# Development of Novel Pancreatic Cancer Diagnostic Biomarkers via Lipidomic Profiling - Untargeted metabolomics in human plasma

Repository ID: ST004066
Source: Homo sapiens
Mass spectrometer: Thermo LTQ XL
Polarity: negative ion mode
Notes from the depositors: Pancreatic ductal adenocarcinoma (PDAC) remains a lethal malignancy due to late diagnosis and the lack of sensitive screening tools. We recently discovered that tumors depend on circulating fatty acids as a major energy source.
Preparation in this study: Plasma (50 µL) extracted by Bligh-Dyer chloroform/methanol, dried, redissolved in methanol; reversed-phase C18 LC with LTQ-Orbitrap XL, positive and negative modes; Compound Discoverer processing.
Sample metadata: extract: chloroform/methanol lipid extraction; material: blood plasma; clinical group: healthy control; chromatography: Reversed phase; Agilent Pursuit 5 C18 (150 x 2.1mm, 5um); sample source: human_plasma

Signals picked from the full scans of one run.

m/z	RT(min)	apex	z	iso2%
91.0	0.20	4.4e5	-	-
306.9	0.39	5.4e4	-	-
89.0	0.41	6.3e4	-	-
91.0	0.51	5.8e5	-	-
157.0	0.63	6.2e4	-	-
306.9	0.65	5.0e4	-	-
91.0	0.79	4.3e5	-	-
89.0	1.00	6.4e4	-	-
173.1	1.01	5.3e4	-	-
162.9	1.07	5.6e5	-	-
160.9	1.07	5.6e5	-	-
164.9	1.07	1.8e5	-	-
94.9	1.10	2.1e6	-	-
92.9	1.10	1.7e6	-	-
150.9	1.10	1.7e6	-	-
152.9	1.10	1.7e6	-	-
268.8	1.10	1.2e6	-	-
210.8	1.10	8.8e5	-	-
270.8	1.10	7.9e5	-	-
266.8	1.10	7.6e5	-	-
208.8	1.10	7.3e5	-	-
154.9	1.10	5.1e5	-	-
212.8	1.10	4.3e5	-	-
96.9	1.10	3.7e5	-	-
215.0	1.11	3.7e6	-	-
217.0	1.11	1.2e6	-	-
220.9	1.15	3.6e5	-	-
278.8	1.15	3.2e5	-	-
218.9	1.18	3.8e5	-	-
113.0	1.20	3.3e6	-	-
103.0	1.20	2.7e6	-	-
105.0	1.20	9.8e5	-	-
170.9	1.20	6.5e5	-	-
228.9	1.20	6.0e5	-	-
230.9	1.20	3.6e5	-	-
296.9	1.22	3.1e5	-	-
179.1	1.23	2.2e6	-	-
225.1	1.23	2.1e6	-	-
89.0	1.25	5.7e5	-	-
269.1	1.25	5.4e5	-	-
91.0	1.27	6.3e5	-	-
181.0	1.30	6.0e5	-	-
238.9	1.30	5.8e5	-	-
249.0	1.30	4.4e5	-	-
157.0	1.30	4.3e5	-	-
420.2	1.32	4.1e5	-	-
147.0	1.34	3.8e5	-	-
167.0	1.38	3.7e5	-	-
150.9	1.39	4.7e5	-	-
152.9	1.39	4.4e5	-	-
210.8	1.39	2.7e5	-	-
208.8	1.39	2.0e5	-	-
266.8	1.39	1.9e5	-	-
270.8	1.39	1.7e5	-	-
108.9	1.41	1.4e5	-	-
129.1	1.42	4.3e5	-	-
367.2	1.42	3.6e5	-	-
197.8	1.47	7.5e5	-	-
195.8	1.47	5.2e5	-	-
164.8	1.47	3.7e5	-	-
199.8	1.47	3.1e5	-	-
160.8	1.47	1.2e6	-	-
162.8	1.47	1.1e6	-	-
369.2	1.51	2.9e5	-	-
397.2	1.56	1.6e5	-	-
313.1	1.62	2.0e5	-	-
410.2	1.83	3.7e6	1	-
412.2	1.83	1.1e6	1	-
374.2	1.83	4.8e5	-	-
420.2	1.84	3.9e6	1	-
239.1	1.88	9.9e5	-	-
297.1	1.88	2.1e5	-	-
344.0	1.96	4.3e5	-	-
271.8	1.96	1.6e5	-	-
210.8	1.96	1.5e5	-	-
269.8	1.96	1.4e5	-	-
91.0	1.97	6.7e5	-	-
154.9	1.99	1.2e5	-	-
268.8	2.01	9.3e4	-	-
293.2	2.18	6.3e5	-	-
191.1	2.18	4.7e5	-	-
329.2	2.18	2.9e5	-	-
164.9	2.18	1.7e5	-	-
91.0	2.22	7.0e5	-	-
221.8	2.34	1.2e5	-	-
329.2	2.34	8.5e4	-	-
219.8	2.35	1.7e5	-	-
91.0	2.38	7.7e5	-	-
103.0	2.39	5.6e5	-	-
255.8	2.39	2.4e5	-	-
257.8	2.39	2.2e5	-	-
105.0	2.39	1.9e5	-	-
164.9	2.39	1.7e5	-	-
213.0	2.39	1.1e5	-	-
97.0	2.39	8.1e4	-	-
420.2	2.53	6.5e4	-	-
213.1	2.54	7.9e4	-	-
267.1	2.56	3.0e5	-	-
242.9	2.71	7.2e4	-	-
97.0	2.71	6.0e4	-	-
265.1	2.73	6.5e4	-	-
175.0	2.76	2.2e5	-	-
170.9	2.76	1.5e5	-	-
228.9	2.76	8.6e4	-	-
141.0	2.76	8.1e4	-	-
169.0	2.76	5.8e4	-	-
233.2	2.81	2.3e5	-	-
159.0	2.86	5.6e4	-	-
277.1	2.88	8.6e4	-	-
306.9	2.88	4.4e4	-	-
215.2	2.91	1.1e5	-	-
229.2	2.96	4.3e4	-	-
405.2	2.99	5.4e4	-	-
395.2	2.99	5.3e4	-	-
113.0	3.06	1.3e6	-	-
91.0	3.06	5.2e5	-	-
181.0	3.06	2.8e5	-	-
311.2	3.06	1.9e5	-	-
238.9	3.06	1.5e5	-	-
239.1	3.06	1.3e5	-	-
173.1	3.06	6.9e4	-	-
315.3	3.15	9.7e4	-	-
391.3	3.22	4.7e6	1	3
427.3	3.22	1.1e6	1	30
459.3	3.22	2.6e5	-	-
449.3	3.22	2.0e5	-	-
454.3	3.22	6.9e4	-	-
271.2	3.24	6.3e4	-	-
405.2	3.26	1.3e5	-	-
395.2	3.27	1.7e5	-	-
325.2	3.27	1.7e5	-	-
295.2	3.27	8.6e4	-	-
241.2	3.30	1.8e5	-	-
250.1	3.34	1.0e6	1	-
376.2	3.35	7.0e4	-	-
238.9	3.38	1.2e5	-	-
170.9	3.38	9.4e4	-	-
242.9	3.38	7.4e4	-	-
164.9	3.38	6.5e4	-	-
316.9	3.38	5.7e4	-	-
249.0	3.39	1.9e5	-	-
343.2	3.39	1.7e5	-	-
323.2	3.44	4.7e5	-	-
313.1	3.44	2.2e5	-	-
315.1	3.44	8.1e4	-	-
277.2	3.45	1.3e5	-	-
267.2	3.47	8.1e4	-	-
297.2	3.51	2.3e5	-	-
339.2	3.51	1.5e5	-	-
229.2	3.51	4.2e4	-	-
169.0	3.55	4.6e4	-	-
243.2	3.58	1.9e5	-	-
257.2	3.60	8.4e4	-	-
187.1	3.60	4.9e4	-	-
513.3	3.62	1.2e5	-	-
512.3	3.65	5.6e5	-	-
586.3	3.65	3.7e5	1	-
502.3	3.65	8.1e4	-	-
498.3	3.66	1.6e5	-	-
562.3	3.66	1.0e5	-	-
319.2	3.68	1.4e5	-	-
317.2	3.73	6.7e4	-	-
538.3	3.76	7.4e5	1	-
473.3	3.76	4.4e5	1	-
378.2	3.76	2.0e5	-	-
528.3	3.76	7.6e4	-	-
269.2	3.78	1.0e5	-	-
173.1	3.80	9.4e4	-	-
341.2	3.81	5.8e5	1	-
297.2	3.84	1.4e5	-	-
249.1	3.85	1.6e5	-	-
299.3	3.86	1.4e5	-	-
612.3	3.88	5.1e5	1	-
524.3	3.90	6.8e5	1	21
588.3	3.90	3.5e5	1	-
500.3	3.92	2.8e5	1	-
564.3	3.94	1.8e6	1	5
91.0	3.94	2.2e5	-	-
295.2	3.94	1.4e5	-	-
250.1	3.94	7.6e4	-	-
554.3	3.94	1.0e5	-	-
476.3	3.96	7.2e5	1	-
632.3	3.96	5.0e4	-	-
285.2	3.97	9.1e4	-	-
346.2	3.99	6.4e4	-	-
530.3	4.01	1.3e5	-	-
552.3	4.01	4.8e4	-	-
379.2	4.02	3.3e5	-	-
333.2	4.03	7.9e4	-	-
614.3	4.03	5.0e4	-	-
257.2	4.05	7.0e4	-	-
608.3	4.05	6.8e4	-	-
145.1	4.05	4.0e4	-	-
345.2	4.06	6.9e4	-	-
181.0	4.06	6.1e4	-	-
187.1	4.06	4.6e4	-	-
159.1	4.06	3.7e4	-	-
566.3	4.08	1.5e5	-	-
590.3	4.08	1.2e5	-	-
295.2	4.08	6.4e4	-	-
540.3	4.12	3.2e6	1	5
271.2	4.12	1.1e5	-	-
480.3	4.12	4.3e4	-	-
103.0	4.14	7.4e4	-	-
452.3	4.16	4.8e5	1	-
339.2	4.20	1.1e6	1	-
566.3	4.23	1.8e6	1	5
297.2	4.23	2.7e5	-	-
556.3	4.23	8.4e4	-	-
478.3	4.24	1.9e5	-	-
391.3	4.25	5.3e4	-	-
301.2	4.27	1.3e6	1	-
271.2	4.30	2.1e6	1	-
313.2	4.30	9.7e4	-	-
269.2	4.30	5.6e4	-	-
285.2	4.31	7.2e4	-	-
277.2	4.32	3.7e5	-	-
524.3	4.35	2.1e5	1	-
436.3	4.35	2.1e5	-	-
465.3	4.36	7.1e4	-	-
344.0	4.36	5.3e4	-	-
173.1	4.37	7.9e4	-	-
213.0	4.37	4.2e4	-	-
554.3	4.38	2.6e5	1	-
297.2	4.39	1.8e5	-	-
360.3	4.40	8.4e4	-	-
113.0	4.41	8.2e5	-	-
181.0	4.41	1.6e5	-	-
249.0	4.41	1.1e5	-	-
103.0	4.41	9.9e4	-	-
355.3	4.41	4.3e4	-	-
253.2	4.42	1.5e5	-	-
526.3	4.43	7.3e4	-	-
479.4	4.45	8.3e4	-	-
363.2	4.46	1.2e6	1	-
365.2	4.46	3.7e5	1	-
327.2	4.47	6.5e6	1	3
283.2	4.47	4.2e5	1	-
395.2	4.47	3.0e5	1	-
655.5	4.47	1.9e5	1	-
373.2	4.48	1.0e5	-	-
569.4	4.50	8.7e4	-	-
659.5	4.52	9.1e4	-	-
303.2	4.53	1.4e6	1	-
339.2	4.53	1.4e5	-	-
249.0	4.54	8.9e4	-	-
391.3	4.55	2.1e5	-	-
465.3	4.56	4.7e5	1	-
313.3	4.56	1.9e5	-	-
369.3	4.56	1.3e5	-	-
396.2	4.56	1.1e5	-	-
279.2	4.59	3.6e6	1	-
325.2	4.59	4.2e5	-	-
299.3	4.59	3.3e5	-	-
445.3	4.59	2.4e5	-	-
559.5	4.59	1.5e5	-	-
480.3	4.61	6.0e5	1	-
467.4	4.61	1.1e5	-	-
568.4	4.62	1.5e6	1	-
329.2	4.62	7.8e5	1	-
744.4	4.64	7.3e4	-	-
636.3	4.65	5.4e4	-	-
173.1	4.70	8.9e4	-	-
507.4	4.73	4.0e4	-	-
201.1	4.73	3.6e4	-	-
479.3	4.75	6.4e4	-	-
299.3	4.78	4.1e5	1	-
103.0	4.78	6.3e4	-	-
464.3	4.81	1.4e5	-	-
441.4	4.82	6.7e5	1	-
297.2	4.82	1.4e5	-	-
355.3	4.82	1.3e5	-	-
313.3	4.82	9.0e4	-	-
301.2	4.83	2.2e5	-	-
305.2	4.83	1.5e5	-	-
255.2	4.84	1.0e6	1	-
327.3	4.86	4.8e5	-	-
355.3	4.86	1.9e5	-	-
325.3	4.86	1.6e5	-	-
181.0	4.87	2.3e5	-	-
249.0	4.87	1.6e5	-	-
447.3	4.87	1.1e5	-	-
383.4	4.87	9.2e4	-	-
113.0	4.90	1.1e6	-	-
317.2	4.90	2.7e5	-	-
409.4	4.90	1.5e5	-	-
331.3	4.90	5.5e5	-	-
473.3	4.90	5.5e5	1	-
281.2	4.91	8.2e6	1	-
327.3	4.91	1.5e6	1	-
563.5	4.91	5.0e5	1	-
493.3	4.91	4.9e5	1	-
341.3	4.91	2.1e5	-	-
369.3	4.91	1.7e5	-	-
365.2	4.91	1.5e5	-	-
297.2	4.93	2.9e5	-	-
425.4	4.93	2.4e5	-	-
595.5	4.93	1.3e5	-	-
397.4	4.94	7.4e5	1	-
344.3	4.94	1.2e5	-	-
334.3	4.96	9.2e4	-	-
393.3	4.97	1.4e5	-	-
337.3	4.99	7.2e4	-	-
187.1	5.00	5.5e4	-	-
201.1	5.01	4.5e4	-	-
229.2	5.01	4.4e4	-	-
159.1	5.02	3.8e4	-	-
387.3	5.05	5.3e4	-	-
564.3	5.06	5.0e5	1	7
377.3	5.06	1.5e5	-	-
379.3	5.06	4.8e4	-	-
404.3	5.06	4.0e4	-	-
346.2	5.07	5.0e5	1	-
857.5	5.12	6.9e4	1	-
117.0	5.12	3.4e4	-	-
213.0	5.13	4.2e4	-	-
187.1	5.14	3.1e4	-	-
139.0	5.16	3.7e4	-	-
447.4	5.17	1.6e5	1	27
411.4	5.19	2.2e5	1	-
833.5	5.19	6.0e4	1	-
423.4	5.19	4.5e4	-	-
187.1	5.25	4.9e4	-	-
658.5	5.25	4.1e4	-	-
201.1	5.27	4.0e4	-	-
327.3	5.27	3.0e4	-	-
131.1	5.27	2.6e4	-	-
285.2	5.27	2.4e4	-	-
138.0	5.27	2.3e4	-	-
173.1	5.28	1.1e5	-	-
187.1	5.28	5.8e4	-	-
159.1	5.28	4.0e4	-	-
145.1	5.28	4.0e4	-	-
818.6	5.28	3.9e4	-	-
169.0	5.28	3.8e4	-	-
229.2	5.28	3.6e4	-	-
243.2	5.28	3.1e4	-	-
193.0	5.28	2.8e4	-	-
215.2	5.28	2.8e4	-	-
257.2	5.28	2.6e4	-	-
250.1	5.29	4.7e4	-	-
866.6	5.31	3.5e4	-	-
491.3	5.32	8.2e4	1	-
293.2	5.34	5.0e4	-	-
368.2	5.35	4.4e4	-	-
411.4	5.37	2.6e5	1	-
393.2	5.37	6.9e4	-	-
283.3	5.38	8.7e5	1	-
329.3	5.38	1.9e5	-	-
397.4	5.38	7.7e4	-	-
425.4	5.38	6.7e4	-	-
567.5	5.38	6.4e4	-	-
595.5	5.38	4.5e4	-	-
409.4	5.38	4.4e4	-	-
367.2	5.39	2.6e5	-	-
370.3	5.39	1.3e5	-	-
369.3	5.39	8.7e4	-	-
319.2	5.39	7.0e4	-	-
355.3	5.40	8.8e4	-	-
353.3	5.41	1.5e5	-	-
139.0	5.43	7.9e4	-	-
372.3	5.43	6.5e4	-	-
165.0	5.43	5.0e4	-	-
835.5	5.43	4.8e4	-	-
345.3	5.44	4.9e4	-	-
513.3	5.50	2.4e4	-	-
885.5	5.53	3.4e5	1	15
862.5	5.53	4.9e4	-	-
145.8	5.53	4.0e4	-	-
405.3	5.53	4.0e4	-	-
191.0	5.53	3.5e4	-	-
115.2	5.54	5.5e4	-	-
115.2	5.54	3.7e4	-	-
77.1	5.54	3.2e4	-	-
91.0	5.55	3.7e4	-	-
213.0	5.56	4.3e4	-	-
861.5	5.57	8.9e4	-	-
291.1	5.57	6.2e4	-	-
605.4	5.57	3.0e4	-	-
117.0	5.61	2.0e4	-	-
169.0	5.63	3.7e4	-	-
717.5	5.63	3.1e4	-	-
187.1	5.65	2.5e4	-	-
115.2	5.65	2.5e4	-	-
193.0	5.73	2.6e4	-	-
397.4	5.74	1.7e4	-	-
383.4	5.75	2.1e4	-	-
369.3	5.75	1.9e4	-	-
187.1	5.80	3.2e4	-	-
243.2	5.84	2.1e4	-	-
355.3	5.84	2.1e4	-	-
257.2	5.86	1.9e4	-	-
293.2	5.89	2.6e4	-	-
381.3	5.90	4.4e4	-	-
201.1	5.90	3.1e4	-	-
138.0	5.90	2.6e4	-	-
229.2	5.90	2.4e4	-	-
139.0	5.90	1.8e4	-	-
131.1	5.95	1.9e4	-	-
113.0	5.96	4.6e5	-	-
